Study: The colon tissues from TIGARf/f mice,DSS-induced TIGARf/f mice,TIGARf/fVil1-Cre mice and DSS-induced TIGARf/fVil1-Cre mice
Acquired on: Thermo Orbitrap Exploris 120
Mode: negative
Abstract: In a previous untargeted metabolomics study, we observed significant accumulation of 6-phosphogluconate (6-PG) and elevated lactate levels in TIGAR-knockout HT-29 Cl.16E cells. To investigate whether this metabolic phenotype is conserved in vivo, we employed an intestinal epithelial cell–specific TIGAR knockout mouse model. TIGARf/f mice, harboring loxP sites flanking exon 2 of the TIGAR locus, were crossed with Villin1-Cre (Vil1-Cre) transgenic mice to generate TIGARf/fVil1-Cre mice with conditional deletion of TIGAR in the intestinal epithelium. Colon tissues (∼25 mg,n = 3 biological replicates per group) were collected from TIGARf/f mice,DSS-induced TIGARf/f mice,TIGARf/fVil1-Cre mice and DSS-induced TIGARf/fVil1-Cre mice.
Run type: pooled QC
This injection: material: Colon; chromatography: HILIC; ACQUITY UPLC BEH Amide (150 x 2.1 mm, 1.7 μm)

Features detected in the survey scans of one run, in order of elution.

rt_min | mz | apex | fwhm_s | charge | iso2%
4.61 | 264.7811 | 2.9e5 | 1 | - | -
4.61 | 202.8032 | 2.7e5 | 2 | - | -
4.61 | 260.7870 | 2.3e5 | 1 | - | -
4.61 | 330.0690 | 2.1e5 | 1 | - | -
4.61 | 194.0494 | 2.1e5 | 2 | - | -
4.61 | 210.8424 | 2.0e5 | 1 | - | -
4.61 | 186.9247 | 9.5e5 | 1 | - | -
4.61 | 89.0244 | 6.0e5 | 2 | - | -
4.61 | 171.8887 | 4.4e5 | 2 | - | -
4.61 | 268.8009 | 4.4e5 | 1 | - | -
4.61 | 270.7982 | 3.2e5 | 1 | - | -
4.61 | 173.8856 | 3.2e5 | 1 | - | -
4.61 | 258.0553 | 2.5e5 | 1 | - | -
4.61 | 232.9651 | 2.4e5 | 1 | - | -
4.61 | 283.0685 | 2.3e5 | 1 | - | -
4.61 | 194.9556 | 1.9e5 | 10 | - | -
4.61 | 266.8040 | 1.9e5 | 1 | - | -
4.61 | 206.9745 | 1.9e5 | 1 | - | -
4.61 | 178.8228 | 1.9e5 | 5 | - | -
4.61 | 224.0677 | 1.5e5 | 3 | - | -
4.61 | 208.8453 | 1.4e5 | 2 | - | -
4.61 | 284.7749 | 1.4e5 | 1 | - | -
4.62 | 155.8657 | 9.8e5 | 3 | - | -
4.62 | 201.8020 | 7.5e5 | 2 | - | -
4.62 | 119.9470 | 7.5e5 | 6 | - | -
4.62 | 193.8542 | 5.7e5 | 2 | - | -
4.62 | 143.8685 | 5.3e5 | 2 | - | -
4.62 | 198.9077 | 4.2e5 | 1 | - | -
4.62 | 175.8284 | 3.5e5 | 5 | - | -
4.62 | 171.8308 | 3.4e5 | 3 | - | -
4.62 | 193.8156 | 2.8e5 | 2 | - | -
4.62 | 203.0872 | 2.8e5 | 2 | - | -
4.62 | 145.8653 | 2.7e5 | 2 | 1 | 58
4.62 | 154.8688 | 2.3e5 | 2 | - | -
4.62 | 121.9441 | 2.1e5 | 6 | - | -
4.62 | 112.9856 | 1.2e6 | 4 | 1 | -
4.62 | 225.9266 | 1.2e6 | 2 | - | -
4.62 | 169.8342 | 1.1e6 | 5 | - | -
4.62 | 218.8765 | 1.1e6 | 2 | - | -
4.62 | 118.9926 | 3.3e5 | 5 | - | -
4.62 | 220.8730 | 3.2e5 | 1 | - | -
4.62 | 186.8641 | 1.7e5 | 3 | - | -
4.63 | 259.8162 | 9.4e5 | 2 | - | -
4.63 | 223.8395 | 2.3e5 | 2 | - | -
4.63 | 247.8924 | 2.1e5 | 2 | - | -
4.63 | 258.8191 | 1.9e5 | 3 | 1 | 38
4.63 | 256.8220 | 1.9e5 | 3 | - | -
4.63 | 265.8865 | 1.8e5 | 3 | - | -
4.63 | 253.8267 | 1.6e5 | 2 | - | -
4.63 | 101.0608 | 1.4e5 | 2 | - | -
4.63 | 190.8593 | 1.1e6 | 3 | - | -
4.63 | 263.8894 | 8.2e5 | 3 | - | -
4.63 | 144.8664 | 8.0e5 | 4 | - | -
4.63 | 164.8359 | 1.7e5 | 4 | - | -
4.64 | 192.8563 | 6.6e5 | 3 | - | -
4.64 | 146.8635 | 5.7e5 | 4 | - | -
4.64 | 171.8852 | 4.0e5 | 3 | - | -
4.64 | 244.8971 | 2.7e5 | 3 | - | -
4.65 | 217.8782 | 3.5e5 | 3 | - | -
4.65 | 214.7832 | 1.7e5 | 5 | - | -
4.65 | 217.9605 | 1.6e5 | 25 | - | -
4.65 | 184.0102 | 1.5e5 | 24 | - | -
4.65 | 216.7806 | 1.6e5 | 5 | - | -
4.66 | 83.0251 | 1.8e5 | 19 | - | -
4.66 | 198.9037 | 1.6e5 | 3 | - | -
4.67 | 198.8534 | 1.7e5 | 4 | - | -
4.67 | 123.9021 | 1.8e5 | 5 | - | -
4.68 | 524.2993 | 5.5e5 | 2 | 1 | -
4.70 | 245.0125 | 3.9e5 | 2 | 1 | -
4.70 | 70.0298 | 2.6e5 | 1 | - | -
4.71 | 152.0023 | 5.0e5 | 3 | - | -
4.71 | 227.0441 | 1.8e5 | 3 | - | -
4.71 | 243.1601 | 1.5e5 | 3 | 1 | -
4.71 | 299.0062 | 5.7e5 | 23 | 1 | -
4.71 | 177.0405 | 1.9e5 | 3 | - | -
4.72 | 189.0669 | 7.7e5 | 2 | 1 | 17
4.72 | 87.0087 | 6.0e5 | 12 | - | -
4.72 | 222.1347 | 4.0e5 | 2 | 1 | -
4.72 | 213.0172 | 4.0e5 | 3 | 1 | 33
4.72 | 129.0194 | 3.9e5 | 3 | 1 | -
4.72 | 188.0829 | 3.3e5 | 2 | 1 | -
4.72 | 219.9775 | 2.7e5 | 22 | - | -
4.72 | 211.9292 | 2.3e5 | 3 | - | -
4.72 | 122.9758 | 2.1e5 | 4 | - | -
4.72 | 191.0197 | 1.9e5 | 3 | - | -
4.72 | 99.0088 | 1.8e5 | 9 | - | -
4.72 | 86.0247 | 1.8e5 | 3 | - | -
4.72 | 117.0192 | 1.6e5 | 3 | - | -
4.72 | 116.0176 | 1.5e5 | 3 | - | -
4.72 | 238.9481 | 1.4e5 | 2 | - | -
4.72 | 72.9931 | 1.3e5 | 3 | - | -
4.72 | 244.9849 | 8.5e5 | 2 | 1 | 5
4.72 | 70.0298 | 4.3e5 | 2 | - | -
4.72 | 116.9725 | 2.2e5 | 8 | - | -
4.73 | 255.0259 | 2.6e5 | 1 | - | -
4.75 | 89.0244 | 4.3e5 | 2 | - | -
4.75 | 162.8390 | 2.0e5 | 7 | - | -
4.76 | 163.8403 | 4.1e5 | 7 | - | -
4.76 | 169.8341 | 4.0e5 | 7 | - | -
4.76 | 116.9286 | 3.5e5 | 5 | - | -
4.76 | 167.8373 | 3.0e5 | 7 | - | -
4.76 | 153.8686 | 2.5e5 | 6 | - | -
4.76 | 192.8563 | 1.4e5 | 5 | - | -
4.76 | 134.8947 | 6.1e5 | 3 | - | -
4.76 | 120.0316 | 3.1e5 | 3 | - | -
4.76 | 144.8664 | 2.0e5 | 5 | - | -
4.76 | 155.8657 | 1.6e5 | 7 | - | -
4.76 | 243.8993 | 1.6e5 | 4 | - | -
4.77 | 165.8374 | 3.8e5 | 7 | - | -
4.77 | 190.8593 | 2.1e5 | 6 | - | -
4.77 | 123.9021 | 1.8e5 | 14 | - | -
4.77 | 146.8635 | 1.4e5 | 6 | - | -
4.77 | 171.8345 | 6.8e5 | 12 | - | -
4.77 | 136.8917 | 2.0e5 | 8 | - | -
4.78 | 195.8552 | 1.1e6 | 12 | - | -
4.78 | 89.0244 | 4.0e5 | 5 | - | -
4.78 | 160.8420 | 2.1e5 | 7 | - | -
4.78 | 116.9725 | 2.1e5 | 3 | - | -
4.78 | 199.8499 | 8.4e5 | 12 | 1 | 41
4.78 | 139.8970 | 1.7e5 | 14 | - | -
4.79 | 176.8259 | 1.1e6 | 12 | - | -
4.79 | 175.8283 | 2.5e5 | 11 | - | -
4.81 | 87.0087 | 3.1e5 | 1 | - | -
4.82 | 112.9858 | 8.6e5 | 1 | - | -
4.82 | 116.9286 | 3.5e5 | 5 | - | -
4.84 | 87.0088 | 3.1e5 | 3 | - | -
4.84 | 116.9725 | 2.0e5 | 3 | - | -
4.84 | 216.7806 | 1.6e5 | 11 | - | -
4.85 | 214.7831 | 1.9e5 | 10 | - | -
4.86 | 374.9917 | 2.4e5 | 24 | - | -
4.86 | 463.0119 | 1.7e5 | 21 | - | -
4.86 | 381.0086 | 2.4e5 | 22 | - | -
4.87 | 89.0244 | 4.1e5 | 2 | - | -
4.87 | 119.0170 | 2.2e5 | 20 | - | -
4.88 | 296.0083 | 1.5e5 | 3 | - | -
4.89 | 112.9858 | 8.3e5 | 1 | - | -
4.90 | 93.0207 | 2.0e5 | 16 | - | -
4.90 | 87.0451 | 3.4e5 | 1 | - | -
4.91 | 189.0670 | 4.4e5 | 6 | 1 | -
4.91 | 118.9926 | 2.4e5 | 5 | - | -
4.91 | 116.9725 | 2.3e5 | 8 | - | -
4.91 | 158.9391 | 5.5e5 | 18 | - | -
4.91 | 160.9353 | 1.4e5 | 16 | - | -
4.92 | 223.0200 | 2.2e5 | 22 | - | -
4.93 | 120.0316 | 3.3e5 | 5 | 1 | -
4.93 | 116.9286 | 3.8e5 | 4 | - | -
4.94 | 242.0783 | 8.3e5 | 2 | 1 | -
4.94 | 305.0231 | 2.3e5 | 20 | - | -
4.94 | 109.0408 | 1.5e5 | 3 | - | -
4.94 | 93.0206 | 2.1e5 | 1 | - | -
4.96 | 188.0829 | 2.4e5 | 10 | - | -
4.97 | 185.0431 | 9.1e5 | 3 | - | -
4.97 | 229.0693 | 3.1e5 | 2 | 1 | -
4.97 | 261.0293 | 3.0e5 | 3 | 1 | -
4.97 | 93.0206 | 1.8e5 | 1 | - | -
4.97 | 160.9987 | 1.4e5 | 3 | - | -
4.97 | 188.0199 | 3.8e5 | 27 | - | -
4.98 | 116.9285 | 3.5e5 | 1 | - | -
4.99 | 143.9915 | 3.0e5 | 19 | - | -
5.00 | 243.0623 | 3.4e5 | 2 | 1 | -
5.00 | 87.0088 | 5.7e5 | 2 | - | -
5.00 | 172.9469 | 1.5e5 | 3 | - | -
5.01 | 171.9470 | 1.2e6 | 5 | - | -
5.01 | 186.9146 | 2.5e5 | 5 | - | -
5.01 | 188.9115 | 2.1e5 | 5 | - | -
5.01 | 127.9571 | 1.4e5 | 5 | - | -
5.01 | 115.0207 | 5.2e5 | 1 | - | -
5.01 | 155.9520 | 3.3e5 | 4 | - | -
5.02 | 99.9258 | 3.2e5 | 5 | - | -
5.02 | 359.0266 | 2.5e5 | 4 | - | -
5.02 | 248.0171 | 1.7e5 | 4 | - | -
5.02 | 148.9801 | 1.7e5 | 5 | - | -
5.03 | 307.0348 | 6.1e5 | 3 | - | -
5.03 | 389.0372 | 3.9e5 | 3 | 1 | -
5.03 | 396.2176 | 2.4e5 | 58 | 1 | -
5.03 | 241.9736 | 2.1e5 | 4 | - | -
5.03 | 261.0466 | 1.9e5 | 3 | - | -
5.03 | 419.0476 | 1.7e5 | 3 | - | -
5.03 | 425.0649 | 1.6e5 | 2 | - | -
5.03 | 501.0508 | 1.5e5 | 2 | - | -
5.04 | 277.0242 | 1.2e6 | 3 | 1 | -
5.04 | 115.0207 | 1.1e6 | 2 | - | -
5.04 | 217.0117 | 6.5e5 | 3 | - | -
5.04 | 146.9831 | 4.3e5 | 5 | - | -
5.04 | 313.0517 | 3.6e5 | 3 | - | -
5.04 | 114.0244 | 2.7e5 | 2 | - | -
5.04 | 204.9652 | 2.2e5 | 5 | - | -
5.04 | 395.0545 | 1.9e5 | 3 | - | -
5.04 | 91.0286 | 1.1e6 | 3 | - | -
5.04 | 71.0138 | 7.4e5 | 3 | - | -
5.04 | 199.9783 | 3.4e5 | 4 | - | -
5.04 | 171.0150 | 2.8e5 | 5 | - | -
5.04 | 471.0404 | 1.4e5 | 4 | - | -
5.05 | 87.0088 | 1.0e6 | 4 | - | -
5.05 | 225.9575 | 2.3e5 | 4 | - | -
5.05 | 249.9881 | 1.6e5 | 3 | - | -
5.05 | 203.0871 | 3.5e5 | 3 | - | -
5.05 | 205.9631 | 1.9e5 | 5 | - | -
5.06 | 103.0401 | 8.9e5 | 2 | - | -
5.06 | 73.0295 | 4.9e5 | 4 | - | -
